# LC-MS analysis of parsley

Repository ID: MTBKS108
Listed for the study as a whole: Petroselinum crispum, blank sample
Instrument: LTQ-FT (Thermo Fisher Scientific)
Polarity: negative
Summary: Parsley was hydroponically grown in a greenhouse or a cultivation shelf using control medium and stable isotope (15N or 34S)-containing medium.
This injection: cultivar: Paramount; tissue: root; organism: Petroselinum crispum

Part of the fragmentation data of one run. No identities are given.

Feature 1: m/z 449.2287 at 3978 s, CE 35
245.106; 100 | 159.955; 56 | 321.136; 40 | 372.343; 21 | 134.077; 21 | 371.183; 20 | 270.197; 12 | 202.140; 12 | 387.266; 11 | 373.365; 11 | 277.240; 9 | 201.077; 9 | 290.200; 8 | 304.230; 8 | 246.217; 7 | 228.053; 7 | 417.327; 6 | 405.232; 6 | 162.031; 5 | 259.899; 5 | 431.440; 5 | 345.312; 5

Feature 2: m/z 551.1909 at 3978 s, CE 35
503.292; 100 | 193.109; 35 | 533.284; 21 | 409.186; 12 | 459.181; 8 | 195.095; 8 | 355.113; 6 | 507.473; 6 | 323.000; 5 | 297.212; 4 | 175.106; 4 | 515.507; 4 | 471.294; 3

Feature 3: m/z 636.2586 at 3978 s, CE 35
604.340; 100 | 560.428; 28 | 586.417; 9 | 526.431; 7 | 618.387; 5 | 592.519; 4

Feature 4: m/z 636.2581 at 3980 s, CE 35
604.225; 100 | 560.357; 27 | 586.362; 7 | 526.385; 6 | 618.378; 5 | 592.389; 3

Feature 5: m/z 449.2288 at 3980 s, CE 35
245.144; 100 | 159.944; 56 | 321.228; 27 | 133.886; 26 | 371.194; 25 | 372.217; 14 | 270.127; 14 | 373.339; 14 | 355.338; 13 | 387.327; 13 | 202.009; 11 | 201.102; 11 | 277.170; 11 | 290.325; 8 | 345.198; 8 | 228.089; 7 | 162.109; 6 | 405.268; 6 | 417.250; 6 | 211.106; 5 | 219.234; 5 | 175.069; 5

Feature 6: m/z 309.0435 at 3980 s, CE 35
229.092; 100

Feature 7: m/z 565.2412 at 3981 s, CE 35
487.312; 100 | 521.452; 78 | 469.448; 47 | 412.373; 41 | 520.592; 31 | 271.110; 25 | 547.277; 22 | 486.407; 18 | 307.335; 16 | 443.396; 15 | 306.251; 14 | 468.222; 13 | 503.410; 13 | 425.359; 9 | 274.696; 9 | 253.029; 9 | 272.119; 9 | 269.049; 8 | 400.435; 8 | 542.549; 8 | 270.036; 8 | 368.322; 8

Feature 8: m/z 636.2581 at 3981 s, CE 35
605.252; 100 | 604.233; 36 | 561.413; 24 | 560.499; 15 | 465.336; 8 | 587.506; 7 | 619.352; 7 | 593.306; 6 | 586.487; 5 | 527.469; 5

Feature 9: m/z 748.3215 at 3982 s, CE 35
506.255; 100 | 488.197; 68 | 704.378; 23 | 454.387; 21 | 470.296; 15 | 256.118; 14 | 730.438; 12 | 436.211; 7 | 670.484; 5 | 619.270; 4 | 325.064; 4 | 238.173; 4 | 307.231; 3

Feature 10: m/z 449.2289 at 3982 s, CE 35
245.168; 100 | 160.051; 64 | 321.202; 33 | 133.857; 22 | 371.308; 16 | 372.216; 15 | 270.233; 14 | 355.234; 13 | 373.419; 13 | 162.147; 11 | 405.103; 9 | 202.065; 9 | 387.397; 9 | 246.202; 9 | 277.143; 8 | 290.339; 8 | 417.279; 7 | 228.108; 6 | 219.081; 6 | 211.175; 6 | 303.295; 6 | 228.985; 5

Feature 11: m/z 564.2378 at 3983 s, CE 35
487.231; 100 | 521.414; 82 | 469.382; 34 | 443.313; 27 | 547.164; 21 | 503.441; 13 | 270.242; 13 | 519.143; 13 | 306.127; 12 | 479.229; 11 | 433.260; 11 | 272.154; 11 | 412.334; 11 | 487.878; 11 | 307.216; 11 | 253.087; 10 | 451.402; 10 | 304.184; 8 | 269.224; 8 | 273.294; 8 | 314.335; 7 | 271.153; 7

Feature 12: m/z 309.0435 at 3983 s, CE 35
229.089; 100

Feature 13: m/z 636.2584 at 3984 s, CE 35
605.246; 100 | 604.253; 47 | 561.329; 25 | 560.301; 16 | 587.380; 10 | 527.386; 7 | 465.320; 5 | 586.401; 4 | 619.326; 4

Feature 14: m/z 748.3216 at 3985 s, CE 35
506.332; 100 | 488.303; 68 | 704.418; 29 | 454.242; 13 | 255.976; 12 | 730.256; 10 | 470.304; 8 | 325.211; 5 | 307.132; 4 | 670.364; 4 | 652.319; 4 | 281.309; 4 | 343.001; 3

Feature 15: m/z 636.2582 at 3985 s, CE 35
605.261; 100 | 604.239; 38 | 561.450; 21 | 560.620; 12 | 587.350; 10 | 593.358; 5 | 527.442; 5 | 619.432; 5 | 465.441; 5 | 559.740; 3

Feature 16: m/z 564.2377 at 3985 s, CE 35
487.192; 100 | 521.374; 70 | 469.260; 33 | 443.395; 25 | 306.300; 17 | 545.362; 11 | 269.106; 9 | 253.300; 9 | 433.431; 9 | 444.712; 8 | 307.240; 8 | 513.358; 7 | 234.886; 7 | 547.467; 7 | 520.185; 7 | 305.325; 6 | 304.238; 6 | 270.039; 6 | 516.724; 5 | 322.055; 5 | 442.503; 5 | 529.443; 5

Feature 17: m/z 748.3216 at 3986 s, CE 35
506.236; 100 | 488.233; 86 | 507.277; 76 | 489.355; 76 | 705.370; 52 | 454.245; 29 | 455.222; 28 | 255.997; 19 | 238.088; 17 | 256.990; 16 | 686.443; 16 | 731.309; 15 | 437.325; 11 | 470.333; 11 | 411.294; 10 | 359.224; 9 | 343.203; 8 | 238.994; 7 | 445.092; 7 | 370.197; 7 | 471.267; 7 | 717.695; 6

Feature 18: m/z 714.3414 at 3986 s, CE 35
306.157; 100 | 272.206; 95 | 441.314; 90 | 253.999; 27 | 288.058; 20 | 696.093; 14 | 585.200; 8 | 684.359; 7 | 592.911; 7 | 638.758; 6 | 557.934; 5 | 381.311; 5 | 670.163; 5 | 210.103; 5 | 454.362; 5 | 617.933; 5 | 699.343; 4 | 504.946; 4 | 409.474; 4 | 410.399; 4 | 565.464; 4 | 373.415; 4

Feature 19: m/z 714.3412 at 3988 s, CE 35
306.109; 100 | 441.283; 85 | 272.135; 84 | 254.149; 43 | 695.902; 23 | 696.554; 14 | 288.034; 12 | 668.122; 10 | 305.068; 8 | 669.653; 8 | 304.181; 7 | 438.258; 3

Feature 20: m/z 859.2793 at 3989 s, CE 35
727.313; 100 | 840.486; 4 | 546.219; 3

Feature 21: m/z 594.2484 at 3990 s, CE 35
321.331; 100 | 272.081; 97 | 254.139; 49 | 576.393; 29 | 210.099; 12 | 533.523; 9 | 562.557; 9 | 179.071; 8 | 465.161; 8 | 544.289; 6 | 372.313; 6 | 575.766; 6 | 306.195; 6 | 431.166; 5 | 584.446; 5 | 550.395; 4 | 289.190; 4

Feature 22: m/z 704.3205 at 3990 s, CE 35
344.250; 100 | 326.266; 14 | 660.430; 9 | 686.320; 9 | 618.403; 9 | 359.274; 7 | 658.221; 7 | 575.189; 7 | 617.178; 5 | 378.197; 4 | 215.152; 4

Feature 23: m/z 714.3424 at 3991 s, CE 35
306.123; 100 | 272.112; 93 | 441.369; 69 | 254.230; 32 | 696.182; 14 | 287.991; 13 | 210.210; 7 | 640.225; 6 | 304.810; 6 | 598.318; 5 | 655.082; 4 | 667.680; 4 | 546.458; 3

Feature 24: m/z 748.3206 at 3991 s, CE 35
489.262; 100 | 506.364; 91 | 507.354; 87 | 488.242; 60 | 705.455; 55 | 731.417; 38 | 473.350; 24 | 359.219; 21 | 491.335; 18 | 454.112; 16 | 703.544; 16 | 256.158; 15 | 658.512; 15 | 702.781; 13 | 352.110; 13 | 360.310; 11 | 471.211; 11 | 470.313; 10 | 671.477; 10 | 392.463; 8 | 444.002; 8 | 631.367; 8

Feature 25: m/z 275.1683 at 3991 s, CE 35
257.177; 100

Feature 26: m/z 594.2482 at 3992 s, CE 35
321.195; 100 | 272.108; 85 | 254.106; 47 | 576.074; 40 | 465.315; 17 | 306.080; 13 | 551.375; 10 | 210.117; 8 | 562.291; 7 | 179.079; 7 | 532.264; 5 | 550.270; 4 | 544.300; 4 | 450.519; 4 | 518.716; 4

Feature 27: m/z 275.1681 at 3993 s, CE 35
257.143; 100

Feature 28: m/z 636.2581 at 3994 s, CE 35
606.264; 100 | 562.435; 28 | 605.348; 28 | 465.419; 14 | 588.437; 10 | 466.459; 8 | 561.289; 6 | 620.496; 5 | 594.460; 5 | 604.319; 4 | 587.768; 4 | 528.496; 4 | 508.358; 3 | 504.117; 3

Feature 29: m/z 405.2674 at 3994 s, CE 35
359.281; 100 | 387.249; 30 | 341.334; 21 | 343.400; 20 | 221.131; 18 | 361.315; 12 | 344.208; 6 | 195.069; 4 | 370.192; 3

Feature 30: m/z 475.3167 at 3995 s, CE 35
431.188; 100 | 429.274; 81 | 457.961; 79 | 446.428; 31 | 456.857; 30 | 403.277; 29 | 238.938; 28 | 432.157; 24 | 440.314; 19 | 466.340; 19 | 305.144; 19 | 453.206; 17 | 152.966; 15 | 388.970; 14 | 469.349; 13 | 460.668; 13 | 162.950; 12 | 289.876; 11 | 384.881; 11 | 220.850; 10 | 271.265; 9 | 136.180; 9

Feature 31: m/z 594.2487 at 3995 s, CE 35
321.255; 100 | 272.133; 93 | 576.231; 66 | 254.125; 41 | 306.045; 12 | 548.515; 9 | 425.671; 8 | 497.378; 7 | 300.224; 7 | 279.287; 6 | 210.085; 6 | 550.266; 6 | 465.018; 5 | 439.205; 4 | 559.411; 3 | 179.072; 3 | 562.684; 3 | 532.409; 3 | 429.931; 3

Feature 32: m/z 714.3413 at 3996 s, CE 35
685.302; 100 | 306.160; 100 | 697.305; 95 | 272.148; 79 | 441.405; 59 | 442.445; 26 | 254.095; 22 | 307.224; 15 | 696.286; 13 | 288.165; 10 | 210.062; 7 | 564.374; 5 | 691.863; 5 | 272.969; 5 | 289.004; 4 | 279.203; 4 | 700.439; 3 | 585.292; 3 | 605.686; 3

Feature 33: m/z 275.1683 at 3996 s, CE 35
257.180; 100 | 259.234; 3

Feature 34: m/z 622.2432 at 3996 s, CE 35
306.108; 100 | 604.222; 74 | 254.014; 27 | 349.264; 26 | 272.164; 18 | 578.139; 12 | 315.221; 12 | 444.391; 9 | 586.491; 8 | 575.858; 8 | 589.151; 7 | 288.337; 6 | 178.809; 6 | 312.296; 6 | 210.135; 5 | 493.579; 5 | 364.302; 4 | 529.254; 3 | 526.969; 3 | 613.347; 3

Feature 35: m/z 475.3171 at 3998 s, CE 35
429.253; 100 | 431.304; 78 | 387.282; 43 | 453.393; 43 | 458.495; 39 | 444.177; 32 | 391.355; 26 | 406.858; 26 | 297.251; 26 | 456.720; 23 | 457.731; 23 | 448.018; 20 | 460.257; 18 | 440.318; 17 | 293.107; 15 | 448.863; 14 | 195.028; 14 | 369.305; 14 | 304.063; 13 | 413.413; 12 | 339.219; 12 | 385.338; 11

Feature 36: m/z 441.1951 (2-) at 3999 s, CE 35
381.161; 100 | 399.325; 70 | 311.215; 61 | 253.128; 46 | 259.320; 23 | 293.051; 19 | 395.184; 14 | 197.137; 11 | 277.164; 10 | 195.212; 9 | 423.176; 8 | 221.084; 7 | 285.447; 7 | 279.262; 7 | 309.167; 7 | 422.521; 6 | 354.618; 6 | 373.538; 5 | 342.162; 5 | 245.161; 5 | 379.652; 4 | 397.370; 4

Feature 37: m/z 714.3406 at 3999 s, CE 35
685.460; 100 | 697.548; 77 | 306.173; 77 | 272.249; 56 | 441.422; 55 | 696.839; 28 | 442.340; 27 | 254.163; 19 | 307.171; 16 | 288.152; 10 | 273.291; 9 | 671.019; 9 | 601.892; 8 | 586.684; 7 | 257.306; 4 | 695.554; 3

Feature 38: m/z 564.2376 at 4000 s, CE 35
270.092; 100 | 304.201; 70 | 306.128; 67 | 269.040; 63 | 520.364; 44 | 432.146; 26 | 486.380; 21 | 546.294; 19 | 272.271; 18 | 322.154; 14 | 468.488; 12 | 519.575; 12 | 502.129; 11 | 530.384; 9 | 431.102; 9 | 288.010; 8 | 512.164; 8 | 254.161; 7 | 210.069; 7 | 321.380; 6 | 291.196; 6 | 430.481; 6

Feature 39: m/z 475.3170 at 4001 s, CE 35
428.886; 100 | 457.420; 71 | 379.444; 30 | 412.222; 26 | 337.341; 21 | 460.913; 20 | 234.108; 20 | 430.929; 18 | 458.064; 18 | 291.205; 18 | 396.975; 16 | 402.352; 14 | 447.100; 14 | 460.067; 13 | 455.182; 12 | 185.905; 12 | 440.397; 10 | 206.218; 8 | 391.307; 7 | 328.923; 7 | 436.274; 7 | 209.076; 7

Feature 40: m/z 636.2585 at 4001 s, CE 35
604.282; 100 | 560.407; 23 | 586.317; 9 | 592.384; 6 | 526.356; 6 | 618.406; 4 | 508.276; 3

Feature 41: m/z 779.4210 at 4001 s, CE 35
585.604; 100 | 629.454; 64 | 471.500; 5

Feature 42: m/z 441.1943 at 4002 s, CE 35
381.168; 100 | 399.241; 67 | 311.092; 47 | 253.169; 46 | 259.270; 21 | 293.328; 11 | 277.221; 9 | 395.162; 7 | 237.160; 7 | 219.097; 7 | 423.136; 6 | 275.198; 5 | 245.170; 5 | 285.357; 4 | 404.675; 4 | 193.160; 4 | 342.299; 3 | 301.168; 3 | 162.912; 3 | 221.136; 3

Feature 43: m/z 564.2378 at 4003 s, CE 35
269.117; 100 | 306.129; 80 | 304.131; 67 | 270.068; 58 | 520.530; 40 | 545.880; 33 | 519.884; 33 | 272.131; 30 | 432.207; 27 | 254.040; 20 | 322.071; 17 | 512.430; 16 | 391.377; 12 | 530.322; 12 | 414.367; 11 | 468.382; 8 | 399.202; 8 | 442.537; 7 | 522.169; 7 | 385.371; 7 | 444.327; 7 | 486.255; 6

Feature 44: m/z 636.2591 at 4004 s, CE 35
604.272; 100 | 560.386; 30 | 526.335; 7 | 586.379; 6 | 592.451; 5 | 508.255; 4 | 617.974; 4

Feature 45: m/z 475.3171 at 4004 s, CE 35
457.954; 100 | 431.695; 53 | 430.120; 48 | 462.053; 43 | 459.751; 16 | 199.195; 15 | 388.789; 13 | 407.094; 11 | 444.135; 10 | 440.203; 7 | 458.847; 7 | 248.103; 6 | 432.435; 6 | 299.373; 5 | 398.204; 5 | 333.219; 4 | 379.102; 4

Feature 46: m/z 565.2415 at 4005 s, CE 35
547.251; 100 | 521.396; 84 | 269.092; 61 | 469.196; 53 | 304.161; 51 | 487.458; 40 | 272.000; 35 | 305.136; 34 | 306.255; 32 | 556.026; 30 | 307.110; 26 | 271.171; 20 | 321.704; 19 | 433.071; 15 | 323.205; 13 | 223.250; 13 | 385.359; 11 | 270.151; 10 | 550.331; 10 | 537.699; 9 | 255.244; 9 | 435.361; 9

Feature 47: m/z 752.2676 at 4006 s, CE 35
734.160; 100 | 708.291; 65 | 690.271; 45 | 274.111; 39 | 318.037; 18 | 634.267; 17 | 590.337; 14 | 494.238; 14 | 672.425; 8 | 708.940; 8 | 608.168; 7 | 676.304; 5 | 720.858; 5 | 306.307; 5 | 240.054; 4 | 628.461; 4 | 612.413; 4 | 415.357; 4 | 706.457; 3 | 578.663; 3

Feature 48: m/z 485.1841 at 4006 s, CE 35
441.057; 100 | 449.163; 59 | 438.803; 28 | 355.382; 19 | 470.421; 18 | 467.250; 15 | 468.404; 14 | 386.337; 14 | 417.168; 12 | 469.297; 10 | 400.878; 10 | 280.038; 10 | 237.145; 9 | 480.339; 8 | 176.031; 8 | 387.082; 7 | 409.324; 6 | 251.116; 6 | 405.439; 6 | 369.407; 6 | 352.156; 6 | 356.147; 6

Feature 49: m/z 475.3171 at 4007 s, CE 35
457.882; 100 | 430.268; 54 | 347.767; 41 | 432.509; 30 | 344.299; 21 | 388.324; 20 | 223.237; 19 | 420.903; 17 | 442.163; 15 | 444.122; 14 | 459.530; 12 | 316.147; 12 | 314.118; 12 | 324.172; 11 | 391.268; 11 | 416.271; 10 | 461.218; 9 | 357.331; 9 | 449.422; 8 | 272.255; 7 | 163.048; 7 | 430.973; 7

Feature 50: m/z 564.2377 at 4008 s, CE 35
521.151; 100 | 547.311; 100 | 469.397; 79 | 306.165; 71 | 304.210; 45 | 307.213; 41 | 271.150; 34 | 270.252; 32 | 304.857; 31 | 269.290; 29 | 519.333; 23 | 397.097; 22 | 421.350; 21 | 433.272; 19 | 289.034; 17 | 529.269; 14 | 406.710; 14 | 435.470; 14 | 431.136; 13 | 522.776; 13 | 527.349; 11 | 318.138; 11

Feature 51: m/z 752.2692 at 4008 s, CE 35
708.358; 100 | 734.321; 78 | 690.426; 49 | 590.297; 36 | 274.239; 31 | 318.046; 24 | 240.117; 12 | 672.304; 11 | 646.128; 10 | 634.167; 10 | 707.705; 10 | 733.684; 7 | 494.242; 6 | 396.992; 4 | 630.385; 4 | 326.136; 4 | 612.300; 4 | 664.291; 4 | 608.763; 4 | 315.315; 4 | 731.398; 3 | 640.434; 3

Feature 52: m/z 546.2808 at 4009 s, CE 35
528.395; 100 | 392.184; 86 | 514.320; 44 | 360.234; 42 | 496.341; 21

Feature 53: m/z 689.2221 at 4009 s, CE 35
642.917; 100 | 671.318; 99 | 581.340; 88 | 372.999; 60 | 626.541; 60 | 527.732; 50 | 218.059; 40 | 657.535; 35 | 230.966; 29 | 625.006; 27 | 554.216; 24 | 559.652; 23 | 656.035; 23 | 601.146; 22 | 670.554; 20 | 494.285; 19 | 594.744; 18 | 525.522; 17 | 638.382; 15 | 653.489; 13 | 666.968; 13 | 421.841; 11

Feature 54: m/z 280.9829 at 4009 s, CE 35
237.187; 100 | 263.079; 64 | 265.191; 55 | 234.957; 35 | 253.138; 20 | 239.258; 17 | 266.332; 15 | 217.043; 12 | 221.214; 12 | 118.917; 10 | 179.219; 10 | 238.058; 10 | 124.856; 10 | 189.885; 9 | 179.979; 9 | 218.904; 6 | 126.067; 6 | 108.964; 5 | 195.129; 5 | 96.861; 5 | 208.956; 3

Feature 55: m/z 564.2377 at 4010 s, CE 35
521.281; 100 | 469.212; 82 | 547.476; 67 | 272.191; 34 | 306.105; 34 | 270.262; 32 | 269.261; 30 | 546.860; 28 | 271.217; 23 | 433.030; 21 | 446.035; 18 | 304.193; 16 | 254.185; 16 | 479.399; 15 | 305.161; 14 | 274.116; 13 | 292.136; 13 | 307.174; 13 | 470.088; 13 | 198.788; 13 | 461.281; 12 | 456.652; 12

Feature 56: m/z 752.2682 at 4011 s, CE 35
708.266; 100 | 734.049; 92 | 690.385; 53 | 274.083; 52 | 634.154; 20 | 590.183; 19 | 672.013; 9 | 318.074; 8 | 608.415; 7 | 664.398; 4 | 240.189; 4 | 677.865; 3 | 705.178; 3

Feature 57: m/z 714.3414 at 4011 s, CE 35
306.198; 100 | 441.389; 94 | 272.187; 74 | 254.128; 40 | 696.382; 31 | 288.038; 24 | 651.461; 19 | 669.262; 18 | 670.278; 16 | 684.478; 9 | 662.434; 7 | 438.105; 7 | 681.933; 6 | 646.265; 6 | 654.751; 4 | 539.673; 4 | 642.430; 4 | 679.396; 4 | 438.827; 4 | 567.318; 3 | 384.406; 3 | 210.230; 3

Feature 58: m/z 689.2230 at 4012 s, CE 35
645.743; 100 | 670.690; 94 | 623.125; 87 | 671.517; 76 | 666.853; 68 | 579.208; 57 | 643.004; 55 | 571.094; 33 | 663.433; 33 | 625.725; 26 | 409.452; 25 | 526.354; 25 | 426.376; 24 | 591.347; 20 | 492.000; 20 | 430.298; 20 | 401.444; 19 | 605.756; 18 | 655.212; 17 | 293.270; 16 | 593.451; 16 | 561.912; 15

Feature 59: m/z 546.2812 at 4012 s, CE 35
528.286; 100 | 392.213; 80 | 360.266; 50 | 514.320; 49 | 496.528; 12 | 318.188; 5 | 502.438; 5 | 467.413; 4 | 483.343; 3

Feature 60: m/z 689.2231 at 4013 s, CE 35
581.010; 100 | 594.014; 58 | 353.245; 49 | 645.109; 42 | 670.240; 38 | 671.976; 33 | 643.137; 32 | 415.394; 28 | 645.753; 28 | 642.148; 24 | 431.288; 21 | 320.924; 19 | 508.335; 19 | 401.160; 19 | 657.346; 18 | 560.040; 17 | 668.564; 16 | 487.289; 16 | 363.191; 16 | 330.240; 15 | 302.099; 14 | 337.280; 14

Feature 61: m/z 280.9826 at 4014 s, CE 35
265.111; 100 | 237.065; 63 | 235.055; 52 | 263.010; 39 | 253.122; 25 | 159.157; 17 | 244.990; 15 | 152.022; 10 | 220.160; 10 | 248.053; 10 | 218.952; 6 | 183.039; 5 | 197.206; 5 | 239.235; 5 | 231.039; 4 | 195.049; 4

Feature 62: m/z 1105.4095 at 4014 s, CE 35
909.386; 100 | 1057.318; 23 | 1087.394; 22 | 891.471; 16 | 861.414; 16 | 963.373; 9 | 713.438; 7 | 767.518; 4 | 1069.356; 3 | 1039.452; 3

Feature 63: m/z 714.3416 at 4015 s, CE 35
441.379; 100 | 306.176; 96 | 272.142; 60 | 254.161; 31 | 288.116; 21 | 696.366; 20 | 651.312; 15 | 619.843; 10 | 633.287; 9 | 678.576; 8 | 279.333; 8 | 697.705; 6 | 667.661; 6 | 424.411; 5 | 618.512; 5 | 684.594; 5 | 539.088; 5 | 668.379; 4 | 680.983; 4 | 580.557; 4 | 496.205; 4 | 210.105; 4
